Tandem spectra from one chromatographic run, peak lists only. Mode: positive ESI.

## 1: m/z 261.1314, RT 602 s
m/z|intensidade
87.042|5
135.078|5
149.064|7
161.093|12
245.130|3
246.047|3
259.303|4
261.129|100

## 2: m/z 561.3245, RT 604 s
m/z|intensidade
83.083|6
124.082|5
282.285|8
310.315|5
315.168|5
401.200|5
488.440|6
515.334|8
516.316|9
558.227|5
558.435|7
559.377|100
559.525|27
561.325|88

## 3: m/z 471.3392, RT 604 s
m/z|intensidade
141.161|67
147.120|44
159.085|64
206.182|71
258.282|49
323.949|60
327.292|78
401.305|47
430.394|45
468.535|100
468.992|55
469.199|44
469.316|75
469.430|47

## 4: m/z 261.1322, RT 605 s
m/z|intensidade
138.101|100
233.075|68

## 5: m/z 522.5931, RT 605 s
m/z|intensidade
87.053|6
181.053|5
214.887|5
283.257|7
311.131|5
406.252|7
455.230|5
479.329|10
486.323|5
505.377|5
506.542|5
520.529|6
520.593|8
522.599|100

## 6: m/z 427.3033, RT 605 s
m/z|intensidade
90.980|10
93.065|6
145.082|8
165.087|18
201.161|6
206.797|8
213.047|5
291.081|5
307.180|7
402.317|6
407.363|5
425.289|5
425.316|6
427.304|100

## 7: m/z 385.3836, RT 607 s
m/z|intensidade
123.114|21
137.127|18
151.146|16
163.149|27
177.164|34
189.164|35
221.225|22
338.337|21
339.247|17
341.187|16
383.277|100
383.437|22
383.801|18
385.380|32

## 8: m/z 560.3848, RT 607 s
m/z|intensidade
140.043|12
206.147|13
242.273|14
310.301|15
436.233|12
457.279|11
458.268|26
483.020|12
515.305|36
528.403|11
555.411|14
557.404|13
557.514|15
560.378|100

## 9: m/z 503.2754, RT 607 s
m/z|intensidade
126.031|6
266.277|8
286.304|10
313.200|6
353.231|8
385.219|6
399.212|9
399.244|7
433.377|5
485.480|8
500.327|8
500.453|8
501.353|12
503.280|100

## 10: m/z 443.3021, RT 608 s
m/z|intensidade
87.055|29
130.041|28
139.078|32
254.996|39
259.055|22
279.155|27
341.185|19
373.360|27
381.227|22
399.230|100
429.084|39
441.314|34
441.392|31

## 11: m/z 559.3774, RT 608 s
m/z|intensidade
139.080|8
230.017|6
391.158|7
424.155|7
424.392|8
457.291|12
474.279|6
515.312|9
515.843|7
556.518|6
557.315|8
557.380|13
557.470|6
559.384|100

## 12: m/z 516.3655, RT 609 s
m/z|intensidade
144.078|27
153.091|39
297.076|28
369.228|27
373.342|30
457.378|36
469.309|100
470.315|41
474.285|42
499.145|44
513.344|64
513.474|36
514.474|27
514.512|34

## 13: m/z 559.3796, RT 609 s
m/z|intensidade
87.012|8
89.053|11
124.091|8
136.079|11
295.211|16
297.250|11
423.289|9
515.323|13
539.036|9
556.370|8
556.538|11
557.509|9
557.757|8
559.376|100

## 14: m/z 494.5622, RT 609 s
m/z|intensidade
87.034|11
98.979|11
99.115|6
123.116|7
145.098|7
175.141|6
187.030|7
267.146|10
269.292|6
427.136|6
453.322|6
457.344|13
492.259|7
494.566|100

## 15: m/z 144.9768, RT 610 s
m/z|intensidade
121.965|100
127.972|4
131.961|53

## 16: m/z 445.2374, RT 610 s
m/z|intensidade
124.082|6
167.048|5
190.120|5
204.134|8
398.006|5
399.228|11
400.397|5
442.376|6
442.444|8
443.246|5
443.295|15
443.328|12
443.452|12
445.234|100

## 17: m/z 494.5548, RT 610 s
m/z|intensidade
98.984|100
119.081|42
209.188|67
268.296|54
277.213|48
287.830|56
325.215|46
347.825|52
378.383|46
410.796|58
430.853|48
453.333|69
477.384|75
492.454|67

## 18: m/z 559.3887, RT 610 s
m/z|intensidade
87.037|8
176.121|11
184.076|7
203.133|14
255.895|9
311.288|8
321.213|8
358.055|7
387.775|9
391.137|9
515.321|19
557.361|9
557.413|8
559.383|100

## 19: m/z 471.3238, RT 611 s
m/z|intensidade
83.081|6
135.123|8
243.291|4
382.342|5
400.359|4
427.300|4
451.018|6
468.543|4
469.250|7
469.359|5
471.326|100

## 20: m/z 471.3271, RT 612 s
m/z|intensidade
123.117|6
167.071|8
225.188|5
307.108|4
311.297|5
405.179|5
408.250|5
427.151|6
433.451|8
468.356|5
468.543|13
469.216|9
469.317|5
471.326|100

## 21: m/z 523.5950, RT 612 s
m/z|intensidade
84.087|57
101.068|45
255.036|40
261.220|45
285.180|42
311.295|42
354.975|62
477.410|38
480.318|42
520.463|38
520.579|94
520.871|57
521.323|100
521.487|42

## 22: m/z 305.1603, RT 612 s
m/z|intensidade
91.051|8
258.164|4
303.130|12
303.318|6
305.158|100

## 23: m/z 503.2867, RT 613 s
m/z|intensidade
87.055|5
212.238|4
223.208|4
353.230|4
440.439|6
457.271|18
476.389|5
483.329|4
501.293|9
501.338|26
501.386|4
501.517|5
501.576|6
503.283|100

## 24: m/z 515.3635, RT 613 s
m/z|intensidade
205.136|6
256.266|6
359.345|5
372.652|7
408.784|5
427.271|4
457.327|5
470.330|6
472.297|5
513.334|6
513.370|13
513.479|6
513.501|7
515.358|100

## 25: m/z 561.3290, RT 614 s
m/z|intensidade
124.087|6
183.062|4
273.188|5
372.361|7
474.279|4
483.282|4
515.322|13
554.618|4
558.449|4
559.318|6
559.380|85
559.508|7
559.552|9
561.326|100

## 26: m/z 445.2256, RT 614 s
m/z|intensidade
117.094|26
205.113|31
286.140|49
296.178|30
309.231|35
341.197|54
372.373|29
383.964|43
399.237|92
442.336|20
442.446|50
443.313|100
443.443|29

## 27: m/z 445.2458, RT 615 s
m/z|intensidade
117.092|5
125.139|6
183.208|7
219.780|5
266.256|7
341.188|6
372.358|5
399.267|6
419.967|5
442.450|9
443.294|22
443.323|22
443.450|6
445.240|100

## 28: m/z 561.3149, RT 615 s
m/z|intensidade
253.147|4
263.236|4
281.267|6
479.381|4
515.315|11
516.323|5
536.851|4
559.325|10
559.382|100
559.495|7

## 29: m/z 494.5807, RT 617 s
m/z|intensidade
81.069|83
87.044|100
175.149|77
233.221|77
242.246|71
244.197|80
270.333|97
291.290|83
336.807|97
375.261|74
457.361|83
475.240|80
476.797|83
491.431|74

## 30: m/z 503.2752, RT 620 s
m/z|intensidade
147.101|3
353.234|3
369.225|3
435.228|5
440.151|2
457.277|11
458.261|2
458.292|4
464.989|4
500.810|3
501.167|3
501.340|5
501.520|3
503.282|100

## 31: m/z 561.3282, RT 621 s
m/z|intensidade
137.122|5
165.130|6
265.248|6
312.284|7
376.971|5
379.088|5
443.250|5
452.315|6
515.320|9
558.348|5
559.330|9
559.381|100
559.517|23
561.324|95

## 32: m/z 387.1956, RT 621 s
m/z|intensidade
214.926|6
325.191|5
341.198|9
362.362|6
385.186|6
385.219|8
385.258|21
385.358|10
387.199|100

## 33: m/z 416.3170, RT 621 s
m/z|intensidade
76.038|15
149.133|7
211.151|7
252.156|7
323.264|14
342.285|9
344.331|11
351.008|7
371.209|10
372.372|9
400.392|7
413.120|8
414.414|11
416.317|100

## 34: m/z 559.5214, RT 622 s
m/z|intensidade
83.082|6
170.111|6
177.176|6
245.227|5
266.024|4
357.189|5
372.366|4
469.301|6
515.319|15
516.320|13
526.490|4
539.478|4
557.489|5
559.517|100

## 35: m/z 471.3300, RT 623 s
m/z|intensidade
219.145|5
242.278|5
378.219|5
468.350|3
468.418|4
468.481|8
469.309|14
471.329|100

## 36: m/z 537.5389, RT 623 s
m/z|intensidade
281.292|10
282.280|100
283.282|23
299.309|29
415.292|6
537.538|42

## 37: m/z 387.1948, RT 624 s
m/z|intensidade
218.915|5
339.356|5
384.452|5
385.260|22
385.356|11
387.199|100

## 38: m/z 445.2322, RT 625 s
m/z|intensidade
152.069|17
177.025|14
274.214|16
352.673|16
377.784|18
399.234|14
443.261|28
443.292|100

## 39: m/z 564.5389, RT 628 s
m/z|intensidade
216.987|14
268.262|38
278.287|19
282.279|41
315.309|17
515.315|16
546.523|69
547.518|26
548.543|16
561.328|95
561.519|14
562.329|18
562.525|15
564.535|100

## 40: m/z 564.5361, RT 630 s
m/z|intensidade
268.260|23
278.283|47
296.296|38
314.303|11
528.505|9
546.520|53
547.537|28
548.529|9
560.537|10
561.321|49
561.522|21
562.330|37
562.391|10
564.536|100

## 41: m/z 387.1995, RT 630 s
m/z|intensidade
283.157|12
339.349|6
341.184|16
372.229|5
385.255|33
387.199|100

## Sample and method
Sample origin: Homo sapiens
Instrument: maXis
Study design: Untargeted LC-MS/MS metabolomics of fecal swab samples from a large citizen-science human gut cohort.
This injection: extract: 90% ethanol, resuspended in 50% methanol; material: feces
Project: AmericanGut3K dataset
Tags: Fecal
